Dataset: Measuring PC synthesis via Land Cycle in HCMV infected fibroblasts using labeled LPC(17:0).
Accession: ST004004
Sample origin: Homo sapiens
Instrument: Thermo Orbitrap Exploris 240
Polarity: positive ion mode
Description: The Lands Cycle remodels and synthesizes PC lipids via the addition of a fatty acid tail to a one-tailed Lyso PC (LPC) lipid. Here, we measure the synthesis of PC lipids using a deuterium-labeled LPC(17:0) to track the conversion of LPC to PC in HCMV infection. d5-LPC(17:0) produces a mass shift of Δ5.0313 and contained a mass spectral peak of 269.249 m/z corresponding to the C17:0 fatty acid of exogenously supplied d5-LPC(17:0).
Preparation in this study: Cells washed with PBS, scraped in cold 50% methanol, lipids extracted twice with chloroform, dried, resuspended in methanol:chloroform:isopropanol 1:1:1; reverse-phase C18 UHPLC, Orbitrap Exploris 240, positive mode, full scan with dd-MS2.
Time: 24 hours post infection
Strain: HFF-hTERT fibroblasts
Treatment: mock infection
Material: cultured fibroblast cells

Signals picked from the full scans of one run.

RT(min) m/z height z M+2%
10.72 1276.353 3.0e5 - -
10.72 1478.008 8.5e4 - -
10.72 836.769 5.8e4 1 -
10.73 796.738 1.7e5 - -
10.75 759.646 4.3e5 1 13
10.75 824.769 2.0e5 1 20
10.75 775.620 7.7e4 - -
10.79 740.676 2.0e5 1 -
10.79 546.360 5.8e4 - -
10.83 916.795 7.2e4 1 -
10.84 699.649 5.7e4 - -
10.90 892.738 5.0e5 1 18
10.90 766.691 1.7e5 1 -
10.90 897.693 9.9e4 1 -
10.91 976.832 2.3e5 1 -
10.91 850.785 1.3e5 1 -
10.93 1475.068 7.6e4 1 52
10.97 610.410 7.0e4 - -
10.98 792.707 2.0e5 1 21
10.98 876.800 1.6e5 1 15
11.00 1351.373 3.5e5 1 82
11.00 1350.372 2.4e5 - -
11.01 866.722 6.2e4 1 -
11.06 842.722 5.7e4 - -
11.10 864.800 9.9e4 - -
11.10 918.811 6.6e4 1 -
11.12 780.707 1.4e5 1 -
11.12 903.819 8.6e4 - -
11.16 429.240 5.9e4 - -
11.17 734.569 7.0e5 1 -
11.17 732.554 6.9e5 1 -
11.17 810.600 4.6e5 1 -
11.17 784.585 3.8e5 - -
11.17 782.568 3.8e5 1 -
11.17 813.684 3.1e5 - -
11.17 808.584 3.0e5 - -
11.17 812.616 2.8e5 1 -
11.17 950.816 1.5e5 1 -
11.17 815.700 1.4e5 - -
11.17 818.722 1.4e5 - -
11.17 306.277 1.1e5 - -
11.17 764.639 9.4e4 - -
11.17 751.561 8.7e4 - -
11.17 681.483 7.7e4 - -
11.17 341.305 7.1e4 - -
11.17 766.579 6.8e4 - -
11.17 1138.819 6.4e4 - -
11.19 964.831 4.9e5 1 27
11.19 936.800 2.8e5 1 20
11.19 915.682 2.3e5 1 -
11.19 921.764 1.6e5 - -
11.19 976.832 1.3e5 1 -
11.19 460.306 1.1e5 - -
11.19 569.366 8.5e4 - -
11.19 467.165 6.9e4 - -
11.20 866.816 5.8e5 1 15
11.20 787.678 1.6e5 1 -
11.20 824.769 1.1e5 1 -
11.20 497.382 7.3e4 - -
11.20 441.298 6.6e4 - -
11.23 761.588 7.1e5 - -
11.23 768.707 5.2e5 1 13
11.23 885.672 4.7e5 1 27
11.23 863.690 4.6e5 1 26
11.23 852.800 3.7e5 1 30
11.23 950.795 3.4e5 1 24
11.23 922.764 2.5e5 1 22
11.23 907.727 2.0e5 1 -
11.23 838.784 1.6e5 - -
11.23 773.662 1.2e5 1 -
11.23 902.649 7.0e4 - -
11.23 936.779 6.3e4 - -
11.24 806.722 1.1e5 1 -
11.24 901.645 6.5e4 - -
11.27 1424.391 2.0e5 1 -
11.27 513.842 1.2e5 - -
11.28 720.665 1.5e5 1 -
11.28 641.527 1.0e5 1 -
11.28 819.726 7.7e4 - -
11.28 636.571 6.6e4 1 -
11.30 617.526 1.1e5 1 -
11.32 878.816 7.2e5 1 16
11.32 864.800 1.4e5 1 -
11.32 815.651 6.1e4 - -
11.34 799.678 2.5e5 1 19
11.35 868.737 3.2e5 1 -
11.35 836.769 7.6e4 1 -
11.35 873.693 7.0e4 1 -
11.39 875.708 5.0e5 1 19
11.39 940.833 2.9e5 1 -
11.39 912.801 1.8e5 1 -
11.39 891.683 1.2e5 1 -
11.39 379.131 6.2e4 - -
11.39 563.414 5.6e4 - -
11.41 832.738 9.3e4 1 -
11.41 919.756 7.6e4 - -
11.41 918.753 7.1e4 - -
11.41 926.815 6.4e4 - -
11.42 551.356 6.0e4 - -
11.43 844.737 2.4e5 1 -
